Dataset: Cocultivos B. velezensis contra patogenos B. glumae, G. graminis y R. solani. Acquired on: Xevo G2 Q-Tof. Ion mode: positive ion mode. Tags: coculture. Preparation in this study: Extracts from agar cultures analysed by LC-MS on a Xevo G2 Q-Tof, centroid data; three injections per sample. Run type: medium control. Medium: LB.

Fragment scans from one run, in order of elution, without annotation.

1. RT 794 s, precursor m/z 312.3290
72.047 [0.065] 81.072 [0.006] 85.103 [0.008] 95.090 [0.005] 100.077 [0.023] 102.094 [0.053] 114.095 [0.007] 116.110 [0.114] 117.112 [0.010] 130.125 [0.045] 144.141 [0.016] 250.971 [0.008] 312.330 [1.000]

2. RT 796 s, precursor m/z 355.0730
73.050 [0.511] 74.050 [0.030] 178.970 [0.030] 206.999 [0.031] 222.940 [0.128] 223.943 [0.025] 250.971 [1.000] 251.972 [0.191] 252.957 [0.270] 253.945 [0.024] 254.928 [0.020] 254.948 [0.025] 267.003 [0.741] 268.003 [0.142] 268.991 [0.171] 313.332 [0.058]

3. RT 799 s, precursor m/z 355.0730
73.049 [0.598] 74.050 [0.079] 75.048 [0.022] 178.964 [0.038] 207.000 [0.039] 222.938 [0.117] 250.972 [1.000] 251.970 [0.172] 252.957 [0.295] 253.945 [0.054] 253.970 [0.025] 254.940 [0.030] 267.004 [0.748] 268.005 [0.136] 268.992 [0.208] 269.986 [0.034] 313.338 [0.031]

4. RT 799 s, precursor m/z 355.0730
73.049 [0.587] 74.050 [0.032] 178.965 [0.064] 206.998 [0.036] 222.938 [0.110] 223.939 [0.059] 224.939 [0.021] 250.972 [1.000] 251.972 [0.196] 252.954 [0.226] 252.972 [0.059] 253.955 [0.056] 254.948 [0.062] 267.004 [0.758] 268.004 [0.169] 268.992 [0.237] 269.988 [0.040] 313.333 [0.023]

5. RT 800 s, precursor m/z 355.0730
73.049 [0.529] 74.053 [0.041] 178.971 [0.036] 207.000 [0.032] 222.939 [0.133] 223.941 [0.032] 224.929 [0.033] 250.971 [1.000] 251.973 [0.180] 252.954 [0.258] 252.973 [0.075] 253.951 [0.059] 254.936 [0.055] 267.003 [0.753] 268.002 [0.138] 268.992 [0.199]

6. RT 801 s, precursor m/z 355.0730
73.049 [0.645] 74.048 [0.041] 75.044 [0.042] 116.056 [0.032] 178.966 [0.049] 206.998 [0.035] 222.939 [0.142] 223.938 [0.034] 250.972 [1.000] 251.970 [0.222] 252.957 [0.300] 253.968 [0.053] 254.944 [0.038] 267.002 [0.768] 268.004 [0.124] 268.990 [0.208] 269.987 [0.028] 270.973 [0.034] 285.008 [0.063] 286.017 [0.022] 324.980 [0.027]

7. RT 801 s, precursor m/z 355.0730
73.049 [0.532] 74.051 [0.043] 178.966 [0.031] 206.998 [0.042] 207.037 [0.026] 222.942 [0.114] 223.940 [0.049] 250.971 [1.000] 251.973 [0.209] 252.953 [0.247] 252.973 [0.060] 253.953 [0.033] 254.927 [0.033] 254.951 [0.033] 267.004 [0.653] 268.003 [0.177] 268.983 [0.112] 269.005 [0.104] 269.983 [0.037] 270.964 [0.023]

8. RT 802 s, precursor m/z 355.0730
73.050 [0.623] 74.051 [0.040] 75.047 [0.044] 116.057 [0.037] 206.995 [0.033] 222.939 [0.154] 223.937 [0.033] 250.971 [1.000] 251.971 [0.148] 252.956 [0.315] 253.975 [0.022] 254.943 [0.070] 267.003 [0.735] 268.002 [0.122] 268.980 [0.115] 269.006 [0.065] 269.989 [0.050] 270.988 [0.023] 341.194 [0.022]

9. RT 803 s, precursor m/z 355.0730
73.050 [0.674] 74.050 [0.032] 75.047 [0.024] 116.055 [0.029] 166.992 [0.022] 178.966 [0.034] 191.007 [0.021] 194.956 [0.030] 206.999 [0.050] 222.941 [0.134] 239.137 [0.024] 240.953 [0.034] 248.988 [0.041] 250.971 [1.000] 251.009 [0.079] 251.971 [0.275] 252.953 [0.233] 253.960 [0.032] 267.002 [0.743] 268.003 [0.167] 268.987 [0.172] 270.982 [0.029] 285.018 [0.030] 324.988 [0.027]

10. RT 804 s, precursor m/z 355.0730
73.049 [0.684] 88.024 [0.082] 99.067 [0.037] 111.066 [0.030] 116.059 [0.062] 178.969 [0.044] 186.193 [0.024] 206.997 [0.023] 222.942 [0.131] 223.938 [0.031] 250.972 [1.000] 251.969 [0.233] 252.937 [0.071] 252.960 [0.202] 253.954 [0.053] 254.935 [0.050] 267.002 [0.681] 268.002 [0.211] 268.990 [0.158] 269.992 [0.048] 270.115 [0.069] 285.016 [0.036]

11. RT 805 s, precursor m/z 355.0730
73.049 [0.609] 74.051 [0.040] 87.047 [0.020] 88.023 [0.050] 88.078 [0.100] 95.087 [0.033] 99.062 [0.035] 116.058 [0.095] 165.978 [0.081] 166.989 [0.035] 178.969 [0.071] 186.188 [0.152] 201.964 [0.021] 222.936 [0.142] 223.942 [0.039] 225.911 [0.022] 250.972 [1.000] 251.975 [0.264] 252.950 [0.177] 252.974 [0.172] 253.952 [0.034] 254.931 [0.052] 256.925 [0.037] 267.004 [0.607] 268.002 [0.157] 268.974 [0.210] 269.007 [0.098] 285.015 [0.027]

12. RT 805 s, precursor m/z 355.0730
73.050 [0.619] 74.047 [0.105] 75.045 [0.065] 88.024 [0.067] 88.079 [0.046] 102.093 [0.050] 113.081 [0.040] 116.054 [0.093] 117.023 [0.027] 136.124 [0.026] 165.981 [0.126] 166.995 [0.046] 178.961 [0.069] 186.188 [0.443] 192.010 [0.034] 206.991 [0.038] 222.939 [0.118] 222.953 [0.028] 223.931 [0.067] 233.076 [0.028] 236.954 [0.043] 240.955 [0.029] 248.996 [0.050] 250.971 [1.000] 251.970 [0.197] 252.955 [0.373] 267.002 [0.789] 268.001 [0.090] 268.990 [0.068] 269.002 [0.065] 269.984 [0.053] 270.007 [0.088] 271.988 [0.040] 299.905 [0.034] 326.014 [0.028] 328.194 [0.043]

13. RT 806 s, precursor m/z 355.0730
59.034 [0.039] 71.052 [0.039] 73.049 [0.413] 74.049 [0.087] 74.065 [0.047] 79.063 [0.071] 83.089 [0.051] 86.108 [0.051] 88.023 [0.045] 88.078 [0.387] 97.071 [0.037] 97.104 [0.036] 99.066 [0.041] 100.079 [0.039] 102.095 [0.237] 109.055 [0.039] 116.054 [0.040] 130.121 [0.087] 166.990 [0.037] 174.130 [0.057] 186.189 [1.000] 187.195 [0.183] 206.996 [0.042] 222.940 [0.072] 250.969 [0.613] 251.970 [0.226] 252.947 [0.056] 252.972 [0.037] 253.949 [0.085] 256.271 [0.047] 267.002 [0.466] 268.003 [0.226] 268.987 [0.088] 269.979 [0.042] 270.006 [0.069] 284.303 [0.039]

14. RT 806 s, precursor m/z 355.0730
71.088 [0.059] 73.049 [0.424] 74.061 [0.041] 77.007 [0.041] 85.049 [0.063] 88.023 [0.070] 88.078 [0.341] 89.074 [0.048] 95.089 [0.056] 102.093 [0.173] 113.076 [0.073] 116.048 [0.037] 116.108 [0.117] 151.864 [0.043] 165.982 [0.046] 166.993 [0.092] 174.090 [0.043] 186.189 [1.000] 186.226 [0.157] 187.191 [0.236] 206.998 [0.044] 222.940 [0.186] 228.062 [0.036] 250.969 [0.556] 251.966 [0.091] 251.990 [0.046] 252.954 [0.333] 253.959 [0.044] 256.267 [0.066] 267.004 [0.434] 267.999 [0.122] 268.973 [0.043] 268.994 [0.105] 269.985 [0.091] 270.288 [0.046] 297.929 [0.043]

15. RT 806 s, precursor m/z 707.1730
354.372 [0.014] 356.073 [0.005] 383.152 [0.006] 439.200 [0.015] 495.272 [0.030] 496.277 [0.008] 498.271 [0.006] 532.148 [0.006] 702.959 [0.005] 707.174 [1.000]

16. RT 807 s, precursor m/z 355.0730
73.050 [0.239] 74.065 [0.022] 88.025 [0.056] 88.077 [0.215] 95.092 [0.033] 102.096 [0.175] 103.097 [0.021] 116.110 [0.093] 166.988 [0.030] 186.188 [1.000] 187.194 [0.059] 188.204 [0.028] 200.968 [0.025] 250.972 [0.144] 251.981 [0.048] 252.940 [0.023] 252.952 [0.025] 252.977 [0.059] 254.945 [0.024] 267.002 [0.205] 268.006 [0.067] 268.985 [0.095] 270.974 [0.021]

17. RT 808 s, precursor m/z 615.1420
73.050 [0.006] 147.067 [0.006] 223.088 [0.006] 268.007 [0.006] 268.997 [0.015] 270.998 [0.005] 283.052 [0.007] 358.072 [0.005] 615.145 [1.000]

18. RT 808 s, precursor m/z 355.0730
71.055 [0.039] 71.091 [0.036] 73.050 [0.183] 81.072 [0.084] 83.089 [0.037] 85.102 [0.087] 88.025 [0.118] 88.078 [0.245] 100.059 [0.033] 102.092 [0.318] 116.057 [0.220] 116.109 [0.040] 140.147 [0.028] 144.138 [0.054] 158.101 [0.034] 161.145 [0.051] 168.177 [0.027] 173.135 [0.026] 184.213 [0.026] 186.189 [1.000] 187.190 [0.079] 206.020 [0.028] 206.991 [0.047] 222.943 [0.061] 225.047 [0.029] 232.110 [0.032] 250.972 [0.279] 251.977 [0.104] 252.932 [0.027] 252.949 [0.043] 256.259 [0.056] 257.906 [0.028] 267.002 [0.293] 268.007 [0.046] 268.994 [0.050] 272.931 [0.040]

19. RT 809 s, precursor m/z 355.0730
71.052 [0.063] 73.047 [0.592] 77.037 [0.052] 85.042 [0.134] 85.108 [0.052] 88.025 [0.197] 88.079 [0.519] 96.086 [0.059] 97.053 [0.098] 97.101 [0.067] 99.063 [0.052] 102.093 [0.356] 109.048 [0.299] 116.109 [0.063] 168.898 [0.056] 186.187 [1.000] 186.219 [0.071] 187.190 [0.184] 233.892 [0.063] 250.964 [0.258] 250.982 [0.132] 251.967 [0.320] 252.956 [0.054] 253.973 [0.088] 254.956 [0.103] 267.003 [0.375] 268.979 [0.126] 269.983 [0.086] 270.291 [0.086] 275.035 [0.067] 284.299 [0.090] 298.307 [0.159] 312.936 [0.124] 319.242 [0.063] 341.125 [0.073] 343.097 [0.056]

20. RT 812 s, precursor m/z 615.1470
73.046 [0.005] 74.052 [0.006] 138.027 [0.006] 221.089 [0.013] 222.083 [0.006] 223.096 [0.017] 240.963 [0.005] 266.999 [0.010] 269.002 [0.017] 270.000 [0.032] 356.072 [0.006] 387.970 [0.005] 403.979 [0.005] 426.288 [0.007] 613.347 [0.007] 615.146 [1.000]

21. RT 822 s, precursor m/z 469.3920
67.057 [0.008] 81.074 [0.013] 88.080 [0.015] 97.105 [0.009] 111.085 [0.017] 114.059 [0.008] 114.095 [0.008] 116.058 [0.014] 121.097 [0.008] 124.118 [0.011] 132.042 [0.009] 133.071 [0.012] 158.104 [0.017] 172.117 [0.046] 177.090 [0.009] 197.947 [0.148] 199.168 [0.008] 199.945 [0.025] 199.956 [0.008] 212.251 [0.009] 217.955 [0.014] 221.062 [0.009] 223.129 [0.032] 228.912 [0.137] 229.915 [0.015] 230.899 [0.011] 261.893 [0.156] 270.130 [0.011] 280.907 [0.011] 298.319 [0.016] 303.908 [0.009] 387.191 [0.008] 398.074 [0.010] 427.196 [0.008] 463.848 [0.008] 469.390 [1.000]

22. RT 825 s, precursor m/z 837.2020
147.066 [0.007] 221.089 [0.009] 223.086 [0.008] 281.051 [0.010] 283.055 [0.007] 342.021 [0.005] 355.080 [0.007] 357.074 [0.007] 837.200 [1.000]

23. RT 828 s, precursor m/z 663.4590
251.049 [0.033] 327.082 [0.290] 328.083 [0.035] 383.144 [0.520] 384.147 [0.074] 439.207 [0.909] 440.210 [0.164] 441.212 [0.031] 495.269 [1.000] 496.273 [0.255] 497.277 [0.037] 551.332 [0.087] 552.340 [0.035]

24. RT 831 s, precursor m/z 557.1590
73.050 [0.014] 81.075 [0.009] 87.085 [0.009] 88.078 [0.020] 131.078 [0.013] 144.107 [0.015] 148.095 [0.010] 149.025 [0.024] 155.077 [0.013] 175.016 [0.010] 203.117 [0.011] 209.035 [0.033] 210.013 [0.013] 210.034 [0.012] 211.034 [0.013] 225.065 [0.026] 226.051 [0.011] 233.199 [0.016] 271.126 [0.010] 272.968 [0.018] 275.150 [0.010] 282.970 [0.011] 285.262 [0.010] 299.193 [0.011] 321.250 [0.010] 328.983 [0.010] 343.018 [0.011] 354.295 [0.010] 365.270 [0.011] 391.204 [0.039] 408.373 [0.014] 443.209 [0.011] 513.339 [0.011] 517.358 [0.010] 539.353 [0.016] 557.155 [1.000]

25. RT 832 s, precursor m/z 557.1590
88.076 [0.030] 117.092 [0.016] 121.102 [0.020] 125.098 [0.030] 141.075 [0.016] 147.070 [0.016] 147.998 [0.022] 148.061 [0.015] 149.027 [0.032] 178.167 [0.017] 180.179 [0.019] 207.039 [0.015] 209.035 [0.035] 213.959 [0.017] 213.982 [0.018] 221.087 [0.017] 223.078 [0.017] 226.042 [0.016] 240.098 [0.016] 249.985 [0.017] 252.000 [0.020] 267.025 [0.016] 300.134 [0.028] 327.072 [0.016] 345.000 [0.017] 356.076 [0.018] 375.203 [0.025] 385.258 [0.018] 388.289 [0.016] 432.087 [0.016] 447.523 [0.032] 501.307 [0.023] 506.332 [0.019] 512.613 [0.020] 538.360 [0.016] 557.157 [1.000]

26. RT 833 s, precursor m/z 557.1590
76.054 [0.048] 95.094 [0.050] 139.113 [0.069] 168.031 [0.048] 182.999 [0.042] 209.037 [0.042] 214.161 [0.042] 226.041 [0.050] 266.176 [0.085] 268.299 [0.044] 269.009 [0.091] 271.002 [0.042] 283.051 [0.135] 285.047 [0.064] 287.996 [0.050] 303.272 [0.042] 403.310 [0.054] 467.552 [0.042] 495.272 [0.054] 542.359 [0.044] 557.161 [1.000]

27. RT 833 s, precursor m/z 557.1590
115.055 [0.046] 117.067 [0.053] 135.116 [0.040] 149.062 [0.040] 149.943 [0.042] 151.053 [0.042] 174.132 [0.042] 191.027 [0.060] 192.005 [0.046] 209.030 [0.044] 209.041 [0.051] 214.154 [0.040] 221.093 [0.047] 233.038 [0.095] 311.180 [0.060] 329.978 [0.040] 355.247 [0.108] 387.286 [0.108] 439.322 [0.064] 537.938 [0.044] 538.542 [0.046] 539.342 [0.046] 542.330 [0.151] 542.492 [0.055] 557.159 [1.000]

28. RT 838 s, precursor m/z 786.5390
124.090 [1.000] 125.092 [0.055] 327.082 [0.041] 383.144 [0.179] 384.148 [0.028] 439.207 [0.491] 440.210 [0.118] 495.270 [0.995] 496.274 [0.309] 497.276 [0.031] 551.333 [0.336] 552.338 [0.097] 607.396 [0.078] 608.397 [0.033]

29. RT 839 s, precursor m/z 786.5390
124.090 [0.969] 125.091 [0.060] 327.083 [0.030] 383.144 [0.153] 384.147 [0.023] 439.207 [0.458] 440.210 [0.099] 495.269 [1.000] 496.273 [0.267] 497.277 [0.029] 551.333 [0.318] 552.336 [0.100] 607.397 [0.083] 608.399 [0.025]

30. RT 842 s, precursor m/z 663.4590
251.049 [0.027] 327.081 [0.343] 328.084 [0.031] 383.144 [0.529] 384.146 [0.077] 439.208 [0.870] 440.212 [0.190] 441.213 [0.020] 495.271 [1.000] 496.274 [0.312] 497.277 [0.026] 551.333 [0.110] 552.338 [0.035]
